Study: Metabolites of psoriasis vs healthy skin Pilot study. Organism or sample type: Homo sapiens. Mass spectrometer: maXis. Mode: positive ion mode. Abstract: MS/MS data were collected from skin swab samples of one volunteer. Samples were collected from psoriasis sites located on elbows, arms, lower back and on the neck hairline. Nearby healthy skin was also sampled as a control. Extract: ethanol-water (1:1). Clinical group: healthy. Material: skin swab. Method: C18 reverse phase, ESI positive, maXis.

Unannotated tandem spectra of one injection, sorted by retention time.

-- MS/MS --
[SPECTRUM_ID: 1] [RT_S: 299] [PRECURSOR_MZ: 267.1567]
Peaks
95.049 | 50
155.049 | 47
163.112 | 41
173.098 | 53
184.898 | 25
222.948 | 35
223.135 | 55
247.083 | 42
250.142 | 33
251.196 | 100
267.155 | 49

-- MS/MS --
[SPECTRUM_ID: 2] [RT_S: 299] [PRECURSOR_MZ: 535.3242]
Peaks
97.098 | 46
107.085 | 48
167.107 | 42
175.093 | 40
199.095 | 41
201.086 | 40
217.144 | 46
218.145 | 41
227.132 | 48
238.134 | 47
239.071 | 47
260.176 | 48
279.187 | 53
291.153 | 57
294.129 | 52
300.829 | 55
311.988 | 48
331.190 | 40
337.241 | 49
345.233 | 58
355.176 | 52
355.217 | 67
367.243 | 48
373.222 | 100
375.214 | 42
387.235 | 42
448.675 | 40
515.331 | 71
515.708 | 44
517.271 | 46
517.321 | 43
518.320 | 40
519.276 | 40
521.167 | 40
533.264 | 79
535.326 | 48

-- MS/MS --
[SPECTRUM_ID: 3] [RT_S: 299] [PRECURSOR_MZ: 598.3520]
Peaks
121.062 | 65
123.116 | 81
125.100 | 79
135.080 | 81
139.050 | 73
189.102 | 69
193.121 | 73
202.114 | 88
203.076 | 53
230.145 | 71
236.169 | 56
241.119 | 55
265.202 | 52
266.126 | 55
270.153 | 68
277.127 | 67
279.166 | 77
295.929 | 60
337.117 | 67
373.206 | 67
377.161 | 80
383.208 | 56
411.255 | 77
426.143 | 53
436.260 | 67
447.198 | 52
452.185 | 56
512.854 | 55
536.333 | 55
546.965 | 56
553.260 | 55
558.129 | 69
561.365 | 69
580.727 | 63
595.343 | 88
596.342 | 100

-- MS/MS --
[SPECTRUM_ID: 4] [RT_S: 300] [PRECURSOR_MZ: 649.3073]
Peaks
87.874 | 32
111.042 | 22
115.000 | 18
155.070 | 87
156.074 | 19
167.066 | 21
173.075 | 23
179.068 | 27
202.131 | 20
209.120 | 30
217.107 | 33
217.142 | 17
223.096 | 18
261.107 | 20
266.223 | 18
298.272 | 24
307.106 | 17
316.281 | 32
335.211 | 21
337.107 | 18
338.270 | 39
341.100 | 20
371.174 | 18
433.207 | 21
453.276 | 18
467.326 | 23
500.215 | 23
533.258 | 21
579.351 | 18
587.574 | 17
593.322 | 19
631.373 | 18
646.359 | 21
646.802 | 18
647.257 | 18
649.308 | 100

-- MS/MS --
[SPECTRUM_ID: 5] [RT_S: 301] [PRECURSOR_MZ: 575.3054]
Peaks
109.065 | 44
171.150 | 43
175.095 | 44
189.113 | 52
199.098 | 56
203.152 | 35
208.153 | 40
227.126 | 72
229.138 | 36
232.126 | 39
296.213 | 40
300.188 | 34
317.171 | 40
323.133 | 38
323.190 | 39
327.219 | 40
328.674 | 36
365.197 | 70
369.205 | 48
383.207 | 81
387.205 | 100
401.217 | 86
405.098 | 40
415.231 | 88
461.136 | 37
477.158 | 37
531.513 | 42
541.293 | 42
555.359 | 48
557.298 | 66
558.283 | 56
558.315 | 38
559.314 | 35
561.311 | 35
573.254 | 42
575.311 | 73

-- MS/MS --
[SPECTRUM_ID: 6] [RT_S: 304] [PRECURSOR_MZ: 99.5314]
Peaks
79.016 | 46
88.026 | 40
88.525 | 42
90.523 | 54
97.542 | 33
99.531 | 100

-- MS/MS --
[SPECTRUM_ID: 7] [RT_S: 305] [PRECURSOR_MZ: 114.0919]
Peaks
91.034 | 2
114.091 | 100

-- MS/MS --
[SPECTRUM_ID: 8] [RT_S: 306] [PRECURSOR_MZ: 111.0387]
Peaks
88.032 | 100
96.007 | 29
99.012 | 67
108.017 | 74
111.040 | 44

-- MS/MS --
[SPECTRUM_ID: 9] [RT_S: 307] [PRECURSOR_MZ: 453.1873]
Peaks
95.053 | 10
109.100 | 8
123.046 | 9
127.107 | 12
153.094 | 8
161.092 | 9
171.116 | 11
175.116 | 11
189.121 | 10
195.177 | 11
232.105 | 12
243.102 | 10
249.143 | 12
256.088 | 8
259.007 | 8
261.107 | 7
269.173 | 11
284.942 | 10
286.104 | 13
303.046 | 12
343.211 | 9
369.246 | 8
370.221 | 9
385.226 | 8
391.168 | 9
391.254 | 8
393.164 | 8
395.050 | 7
399.258 | 8
415.240 | 9
423.729 | 8
434.149 | 8
435.165 | 10
450.340 | 9
451.283 | 11
453.187 | 100

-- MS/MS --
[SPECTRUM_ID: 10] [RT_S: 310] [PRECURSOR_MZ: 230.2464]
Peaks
133.102 | 6
157.158 | 4
161.888 | 2
165.159 | 3
186.985 | 8
195.136 | 6
207.124 | 6
212.240 | 13
219.253 | 9
230.248 | 100

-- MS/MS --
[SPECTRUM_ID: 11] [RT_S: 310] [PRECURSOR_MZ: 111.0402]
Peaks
88.021 | 85
96.007 | 79
99.016 | 100

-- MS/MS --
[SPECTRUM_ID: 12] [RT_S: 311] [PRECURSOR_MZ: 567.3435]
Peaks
125.056 | 39
160.087 | 40
163.109 | 34
189.118 | 56
203.115 | 39
211.149 | 47
225.111 | 41
225.155 | 43
227.135 | 60
227.210 | 38
228.173 | 32
239.133 | 33
243.164 | 47
245.140 | 37
265.073 | 36
275.132 | 32
277.091 | 35
282.160 | 35
287.276 | 42
293.209 | 52
296.185 | 42
339.249 | 37
347.170 | 36
359.185 | 33
369.219 | 36
378.235 | 40
381.105 | 55
387.235 | 61
409.218 | 50
410.228 | 34
431.019 | 33
531.208 | 54
533.342 | 36
547.360 | 100
550.262 | 44
565.373 | 61

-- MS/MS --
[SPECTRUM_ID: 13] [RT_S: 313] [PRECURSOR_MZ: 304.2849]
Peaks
90.913 | 28
111.122 | 31
127.071 | 24
163.071 | 23
174.089 | 35
182.070 | 27
222.103 | 42
229.083 | 39
229.153 | 32
241.061 | 21
255.052 | 28
256.266 | 20
261.229 | 11
264.087 | 20
265.050 | 17
271.196 | 25
272.911 | 3
277.098 | 26
286.270 | 25
304.281 | 100

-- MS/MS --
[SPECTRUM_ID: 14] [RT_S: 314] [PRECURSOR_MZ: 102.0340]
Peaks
79.013 | 34
88.023 | 78
88.103 | 11
88.937 | 13
97.028 | 100
98.896 | 11

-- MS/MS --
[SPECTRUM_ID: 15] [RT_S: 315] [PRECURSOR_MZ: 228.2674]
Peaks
83.086 | 10
90.975 | 8
99.076 | 9
115.017 | 4
127.114 | 9
135.043 | 11
136.050 | 12
139.109 | 11
149.058 | 17
195.079 | 13
216.097 | 15
218.191 | 13
228.268 | 100

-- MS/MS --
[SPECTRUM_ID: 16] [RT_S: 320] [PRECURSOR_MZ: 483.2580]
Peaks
129.054 | 18
135.075 | 13
149.097 | 20
167.110 | 18
171.106 | 19
173.086 | 11
195.102 | 13
208.098 | 14
211.091 | 13
213.138 | 12
223.094 | 13
228.065 | 12
229.156 | 20
231.137 | 15
237.106 | 11
245.137 | 14
264.148 | 17
267.123 | 18
283.213 | 16
295.153 | 13
377.177 | 11
401.298 | 14
403.057 | 13
413.282 | 14
443.218 | 11
445.330 | 12
447.237 | 14
447.308 | 14
466.166 | 16
467.330 | 12
467.842 | 12
477.250 | 15
481.274 | 20
481.320 | 13
481.358 | 19
483.253 | 100

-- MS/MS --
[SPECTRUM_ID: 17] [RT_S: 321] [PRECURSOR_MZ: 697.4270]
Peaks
101.090 | 23
119.084 | 21
125.029 | 26
159.077 | 23
160.097 | 20
163.117 | 23
165.055 | 22
175.152 | 26
207.107 | 24
223.087 | 20
245.065 | 20
247.030 | 20
268.189 | 24
289.108 | 25
294.272 | 23
305.182 | 24
344.092 | 20
355.236 | 24
407.215 | 22
437.197 | 37
466.226 | 25
493.259 | 20
507.305 | 27
512.170 | 20
520.087 | 22
605.372 | 20
620.551 | 23
637.377 | 21
677.386 | 27
678.346 | 25
679.429 | 28
694.383 | 28
694.979 | 26
695.397 | 31
695.434 | 36
697.425 | 100

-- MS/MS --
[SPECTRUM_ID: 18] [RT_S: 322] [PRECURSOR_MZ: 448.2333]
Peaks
105.066 | 22
111.042 | 28
133.066 | 71
134.065 | 25
151.070 | 37
189.090 | 21
191.110 | 20
205.018 | 28
209.043 | 17
209.123 | 21
227.066 | 21
227.144 | 24
229.114 | 25
249.209 | 30
260.154 | 30
268.261 | 100
279.133 | 32
281.239 | 23
292.162 | 24
297.132 | 77
298.138 | 20
300.922 | 30
305.154 | 17
314.775 | 26
318.184 | 26
325.198 | 18
327.198 | 23
353.216 | 29
359.030 | 21
390.127 | 20
413.184 | 25
425.728 | 21
431.199 | 39
432.209 | 39
433.197 | 21
446.224 | 20

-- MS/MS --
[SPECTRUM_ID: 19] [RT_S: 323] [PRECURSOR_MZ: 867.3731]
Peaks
133.068 | 5
137.025 | 5
145.037 | 4
149.097 | 5
177.055 | 6
227.132 | 4
229.164 | 6
245.137 | 4
268.270 | 4
269.741 | 5
272.146 | 4
293.191 | 4
321.198 | 5
371.147 | 4
383.978 | 5
384.469 | 4
393.321 | 4
403.231 | 4
436.941 | 5
437.195 | 8
438.188 | 5
439.363 | 4
449.260 | 7
449.437 | 5
450.258 | 7
453.168 | 100
454.169 | 51
455.168 | 15
455.234 | 5
455.285 | 4
456.185 | 5
458.182 | 4
583.316 | 4
585.118 | 4
651.374 | 4
832.475 | 4

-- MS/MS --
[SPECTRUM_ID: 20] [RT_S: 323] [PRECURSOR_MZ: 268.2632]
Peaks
93.069 | 13
95.086 | 15
107.085 | 32
125.060 | 16
131.005 | 18
135.083 | 27
135.100 | 25
136.992 | 16
140.998 | 19
153.092 | 15
160.041 | 13
169.053 | 20
175.050 | 13
176.082 | 14
178.052 | 22
181.068 | 17
207.101 | 11
209.114 | 11
209.183 | 14
214.085 | 22
223.132 | 11
235.214 | 9
236.091 | 16
238.248 | 14
245.093 | 28
245.133 | 16
246.093 | 14
251.181 | 15
251.250 | 9
252.056 | 21
254.096 | 18
263.070 | 9
268.264 | 100

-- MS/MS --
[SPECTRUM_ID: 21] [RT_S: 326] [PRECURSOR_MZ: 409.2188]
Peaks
99.042 | 33
123.041 | 26
137.023 | 26
145.102 | 24
153.092 | 30
159.115 | 39
163.114 | 35
167.102 | 34
167.138 | 24
171.106 | 29
177.084 | 29
179.105 | 30
183.102 | 63
219.147 | 24
223.066 | 35
227.153 | 38
255.064 | 33
265.202 | 25
271.075 | 26
281.243 | 22
293.213 | 26
294.201 | 30
299.289 | 28
300.108 | 24
306.245 | 24
341.221 | 30
369.135 | 29
373.291 | 22
377.226 | 26
383.083 | 25
391.274 | 29
392.262 | 30
393.089 | 23
393.345 | 29
398.198 | 28
409.221 | 100

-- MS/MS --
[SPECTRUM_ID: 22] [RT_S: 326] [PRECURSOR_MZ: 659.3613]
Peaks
99.044 | 31
121.067 | 27
136.080 | 28
157.100 | 29
161.097 | 31
171.094 | 30
189.088 | 25
197.131 | 29
209.114 | 44
211.094 | 33
227.127 | 100
228.161 | 31
265.212 | 30
322.193 | 38
335.189 | 31
345.173 | 31
351.204 | 31
357.153 | 26
402.170 | 26
409.218 | 26
410.268 | 33
415.236 | 26
453.254 | 46
454.246 | 34
467.278 | 32
471.255 | 26
471.287 | 26
477.266 | 39
486.281 | 26
602.241 | 29
609.272 | 32
623.346 | 41
623.389 | 38
624.347 | 27
657.390 | 36
659.357 | 31

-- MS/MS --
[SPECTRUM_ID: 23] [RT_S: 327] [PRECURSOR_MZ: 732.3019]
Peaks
117.035 | 25
145.028 | 20
177.055 | 100
184.072 | 23
189.090 | 32
189.163 | 20
190.091 | 19
195.071 | 19
203.100 | 21
223.058 | 21
240.049 | 19
272.907 | 24
282.197 | 26
293.172 | 22
301.132 | 21
312.213 | 21
322.229 | 21
327.161 | 57
338.114 | 22
347.155 | 19
384.150 | 24
393.223 | 20
435.233 | 22
435.335 | 21
437.203 | 21
439.309 | 29
478.183 | 21
529.239 | 21
530.433 | 21
540.503 | 26
546.198 | 18
560.291 | 18
669.187 | 23
717.436 | 19
729.461 | 20
730.395 | 21

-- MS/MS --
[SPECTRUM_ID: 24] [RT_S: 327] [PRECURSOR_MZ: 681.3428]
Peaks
117.069 | 51
140.069 | 58
147.111 | 48
163.079 | 47
167.109 | 44
180.080 | 58
184.069 | 47
229.137 | 54
229.198 | 46
267.122 | 47
267.181 | 43
283.153 | 45
283.247 | 50
307.161 | 43
322.204 | 45
327.208 | 55
337.230 | 52
338.133 | 45
355.195 | 55
363.223 | 48
377.230 | 53
407.229 | 50
420.192 | 47
429.226 | 54
431.019 | 49
433.284 | 43
439.276 | 46
455.260 | 46
460.330 | 78
503.158 | 47
532.299 | 53
551.232 | 44
572.245 | 46
679.386 | 49
679.430 | 54
681.340 | 100

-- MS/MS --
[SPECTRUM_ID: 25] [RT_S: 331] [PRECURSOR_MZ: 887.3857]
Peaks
109.102 | 15
133.100 | 17
161.094 | 18
193.154 | 14
213.141 | 14
275.208 | 21
283.156 | 14
315.181 | 14
320.194 | 14
338.129 | 15
353.248 | 16
383.250 | 17
393.231 | 18
420.897 | 15
448.237 | 15
453.196 | 16
461.213 | 15
505.318 | 13
510.008 | 18
511.356 | 20
543.178 | 15
568.087 | 18
595.289 | 21
630.304 | 13
631.678 | 16
655.842 | 19
689.189 | 15
725.418 | 13
735.778 | 15
754.439 | 17
805.465 | 13
846.321 | 13
850.409 | 16
855.495 | 14
885.477 | 15
887.391 | 100

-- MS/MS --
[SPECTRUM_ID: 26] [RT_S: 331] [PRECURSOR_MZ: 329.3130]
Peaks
113.094 | 30
117.998 | 41
137.128 | 21
149.128 | 31
185.071 | 58
193.198 | 32
203.104 | 38
218.227 | 11
220.172 | 24
220.219 | 26
227.126 | 32
231.101 | 40
231.140 | 33
237.874 | 25
239.908 | 30
241.141 | 25
265.069 | 30
268.266 | 62
268.288 | 49
269.271 | 41
277.209 | 28
289.179 | 23
290.143 | 47
290.225 | 8
290.265 | 8
293.208 | 34
295.190 | 29
295.228 | 25
296.228 | 27
309.189 | 29
310.679 | 39
311.216 | 36
311.251 | 22
313.232 | 34
327.341 | 30
329.311 | 100

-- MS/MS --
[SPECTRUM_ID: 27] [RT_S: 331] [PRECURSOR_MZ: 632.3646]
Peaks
91.057 | 60
135.080 | 57
143.071 | 60
149.131 | 65
164.078 | 68
189.106 | 62
191.035 | 100
194.122 | 61
227.128 | 54
228.133 | 69
239.126 | 53
245.193 | 51
251.130 | 67
254.144 | 66
255.160 | 51
282.848 | 50
293.208 | 63
332.204 | 52
349.166 | 58
352.189 | 51
369.181 | 63
409.225 | 56
411.154 | 65
443.234 | 77
443.276 | 64
471.218 | 55
471.663 | 87
476.272 | 62
492.168 | 50
559.308 | 51
579.329 | 50
595.347 | 51
597.373 | 54
614.341 | 62
622.295 | 72
629.820 | 70

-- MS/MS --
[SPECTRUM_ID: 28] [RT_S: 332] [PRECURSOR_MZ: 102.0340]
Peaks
79.016 | 32
80.020 | 35
88.024 | 85
97.027 | 100
99.003 | 28

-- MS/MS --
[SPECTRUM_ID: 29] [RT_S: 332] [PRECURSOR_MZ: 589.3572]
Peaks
111.082 | 43
123.079 | 42
125.094 | 40
131.085 | 43
141.069 | 39
165.124 | 44
167.107 | 37
195.135 | 39
216.237 | 41
221.111 | 49
226.946 | 36
245.134 | 43
247.198 | 39
295.102 | 41
367.217 | 41
369.231 | 43
383.247 | 100
384.696 | 38
385.222 | 36
389.175 | 38
394.197 | 42
397.088 | 43
401.262 | 41
437.241 | 40
441.249 | 37
491.186 | 42
496.199 | 41
505.265 | 36
509.286 | 40
523.261 | 40
555.291 | 43
555.331 | 57
557.330 | 41
569.391 | 38
573.335 | 37
587.287 | 42

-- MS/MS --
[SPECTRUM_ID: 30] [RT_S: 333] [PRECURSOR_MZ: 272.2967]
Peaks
123.114 | 45
235.211 | 27
237.191 | 8
241.089 | 40
254.190 | 33
254.282 | 100
255.161 | 34
272.296 | 98

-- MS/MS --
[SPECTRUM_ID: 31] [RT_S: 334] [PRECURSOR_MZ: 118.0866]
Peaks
113.962 | 17
118.085 | 100

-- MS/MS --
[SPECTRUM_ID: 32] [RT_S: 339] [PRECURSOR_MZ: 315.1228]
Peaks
86.096 | 10
88.075 | 9
95.088 | 11
105.035 | 12
111.080 | 8
149.060 | 100
149.131 | 8
150.066 | 8
155.111 | 7
163.114 | 7
195.032 | 9
197.128 | 8
199.137 | 11
222.195 | 10
225.049 | 10
233.148 | 4
245.230 | 13
263.242 | 5
267.006 | 7
284.107 | 9
297.251 | 8
299.180 | 4
299.259 | 9
313.190 | 8

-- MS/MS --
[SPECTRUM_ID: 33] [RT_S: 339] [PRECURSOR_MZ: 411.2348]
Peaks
151.074 | 14
161.097 | 21
165.091 | 11
189.106 | 11
201.120 | 14
201.155 | 16
202.153 | 16
211.090 | 23
214.927 | 11
218.159 | 17
219.094 | 13
229.117 | 14
235.190 | 14
283.053 | 10
297.069 | 13
300.977 | 14
301.153 | 10
304.145 | 18
313.169 | 16
326.202 | 14
331.216 | 19
335.164 | 17
348.323 | 11
355.210 | 13
364.225 | 17
373.222 | 10
389.206 | 15
390.190 | 12
391.156 | 14
391.226 | 13
391.282 | 21
392.191 | 21
394.272 | 10
403.663 | 22
409.254 | 10
411.236 | 100

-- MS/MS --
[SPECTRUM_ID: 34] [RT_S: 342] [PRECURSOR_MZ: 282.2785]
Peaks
81.067 | 82
83.052 | 82
95.088 | 65
123.085 | 66
185.063 | 57
210.197 | 60
211.204 | 40
211.961 | 10
215.011 | 100
247.108 | 42
247.130 | 35
252.266 | 45
264.274 | 59
265.147 | 57
265.212 | 49
265.251 | 56
266.282 | 45
267.139 | 64

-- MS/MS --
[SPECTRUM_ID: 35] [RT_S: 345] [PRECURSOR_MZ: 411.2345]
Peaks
99.040 | 12
127.107 | 14
181.074 | 15
223.138 | 14
240.996 | 5
258.904 | 10
263.080 | 10
267.194 | 7
273.180 | 7
275.237 | 7
279.183 | 4
279.223 | 6
288.973 | 14
292.066 | 13
293.107 | 9
293.148 | 10
335.153 | 17
347.689 | 8
359.226 | 7
361.237 | 12
363.136 | 3
373.245 | 11
377.230 | 9
378.347 | 5
379.252 | 5
389.193 | 8
409.221 | 10
409.294 | 9
411.234 | 100

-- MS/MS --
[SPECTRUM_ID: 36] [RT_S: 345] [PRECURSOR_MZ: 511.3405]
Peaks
107.083 | 56
111.084 | 57
123.041 | 61
133.086 | 50
153.087 | 53
163.076 | 51
183.105 | 84
203.090 | 46
217.144 | 55
225.108 | 55
225.129 | 100
227.192 | 48
245.146 | 51
265.108 | 52
278.791 | 59
279.153 | 70
308.176 | 48
312.170 | 65
357.961 | 45
367.151 | 53
374.971 | 50
377.755 | 65
381.664 | 61
384.177 | 47
393.333 | 47
397.222 | 51
406.171 | 50
407.193 | 50
419.304 | 52
439.130 | 51
439.351 | 52
445.699 | 56
446.681 | 59
455.399 | 49
473.361 | 56
495.351 | 56

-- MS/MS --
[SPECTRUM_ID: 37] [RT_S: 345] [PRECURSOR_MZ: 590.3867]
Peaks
83.059 | 39
97.097 | 45
125.096 | 36
143.107 | 42
144.114 | 36
151.079 | 49
171.098 | 75
172.085 | 39
175.094 | 39
215.104 | 37
217.080 | 45
221.138 | 42
227.125 | 52
238.196 | 39
285.046 | 43
318.163 | 36
318.188 | 44
327.158 | 40
373.183 | 42
387.160 | 39
387.242 | 55
402.222 | 48
409.181 | 52
410.236 | 53
449.117 | 48
451.142 | 40
455.251 | 39
488.269 | 47
493.285 | 47
539.357 | 40
555.359 | 100
556.310 | 48
574.301 | 39
587.949 | 57
588.316 | 48
588.456 | 50

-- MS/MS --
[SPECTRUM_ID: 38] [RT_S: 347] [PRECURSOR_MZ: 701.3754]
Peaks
183.097 | 24
185.130 | 17
194.120 | 24
197.123 | 24
211.062 | 20
235.132 | 25
277.150 | 17
288.946 | 18
289.098 | 25
299.114 | 17
307.231 | 19
360.252 | 20
389.255 | 19
401.286 | 24
407.242 | 19
464.948 | 17
465.278 | 20
467.308 | 19
471.253 | 21
481.279 | 18
486.264 | 21
490.120 | 20
511.284 | 21
513.345 | 17
533.138 | 20
539.325 | 23
540.152 | 17
567.353 | 17
628.310 | 17
629.267 | 19
629.332 | 17
638.290 | 18
646.685 | 21
667.378 | 17
699.304 | 19
701.375 | 100

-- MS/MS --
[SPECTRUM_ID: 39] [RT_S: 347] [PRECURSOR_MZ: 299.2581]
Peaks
77.010 | 20
91.061 | 28
96.085 | 20
105.068 | 22
108.133 | 17
109.100 | 30
111.080 | 32
112.993 | 32
141.126 | 20
145.116 | 24
146.109 | 32
149.136 | 23
159.110 | 44
179.174 | 24
183.099 | 29
191.107 | 45
193.157 | 25
209.186 | 27
221.242 | 30
239.234 | 18
244.049 | 23
244.241 | 25
245.224 | 18
246.040 | 18
256.935 | 18
257.252 | 36
263.241 | 33
271.150 | 31
279.157 | 28
280.943 | 35
281.257 | 20
282.251 | 19
282.289 | 26
284.154 | 28
297.178 | 25
299.256 | 100

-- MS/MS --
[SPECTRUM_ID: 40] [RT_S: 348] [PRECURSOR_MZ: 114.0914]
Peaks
98.087 | 12
114.093 | 100
